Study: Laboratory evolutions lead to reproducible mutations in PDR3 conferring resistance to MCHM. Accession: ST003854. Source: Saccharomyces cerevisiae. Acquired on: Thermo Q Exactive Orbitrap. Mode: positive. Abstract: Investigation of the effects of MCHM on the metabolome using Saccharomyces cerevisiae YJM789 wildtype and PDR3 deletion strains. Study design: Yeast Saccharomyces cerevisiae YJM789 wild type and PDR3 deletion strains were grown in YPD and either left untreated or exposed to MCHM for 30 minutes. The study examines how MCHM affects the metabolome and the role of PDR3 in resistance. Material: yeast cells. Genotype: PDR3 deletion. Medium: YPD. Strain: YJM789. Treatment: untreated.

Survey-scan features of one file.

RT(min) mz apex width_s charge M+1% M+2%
0.06 64.018 8.0e4 5 - - -
0.09 436.364 5.3e4 6 - - -
0.10 344.207 6.1e4 3 - - -
0.10 123.941 5.8e4 5 - - -
0.10 334.338 5.3e4 5 - - -
0.17 444.309 2.2e6 2 - - -
0.17 708.512 1.4e6 3 1 40 -
0.17 680.481 4.5e5 4 - - -
0.17 663.453 3.2e5 3 - - -
0.18 210.170 1.4e6 3 - - -
0.18 338.342 6.4e5 2 - - -
0.18 228.196 4.0e5 4 - - -
0.18 422.237 1.8e5 2 - - -
0.20 296.243 1.5e6 2 - - -
0.20 298.223 1.2e6 2 - - -
0.20 437.194 1.2e6 3 - - -
0.20 384.296 5.7e5 3 - - -
0.20 453.168 5.5e5 4 - - -
0.20 326.254 5.2e5 3 - - -
0.20 279.093 4.5e5 3 - - -
0.20 310.223 4.0e5 4 - - -
0.20 133.086 3.8e5 3 - - -
0.20 317.194 3.8e5 3 - - -
0.20 368.265 3.4e5 4 - - -
0.20 89.060 2.2e5 4 - - -
0.20 282.191 1.7e5 5 - - -
0.20 179.107 9.1e4 7 - - -
0.21 270.191 1.5e6 3 - - -
0.21 166.087 1.3e6 3 - - -
0.21 328.233 1.0e6 4 - - -
0.21 298.186 3.5e5 4 - - -
0.21 244.191 3.0e5 6 - - -
0.21 393.210 2.6e5 6 - - -
0.21 130.087 2.3e5 14 - - -
0.22 132.102 2.3e6 3 - - -
0.22 215.049 2.1e6 2 - - -
0.22 245.096 2.1e6 6 - - -
0.22 239.149 2.0e6 5 1 8 -
0.22 300.202 1.8e6 5 - - -
0.22 344.228 1.7e6 5 - - -
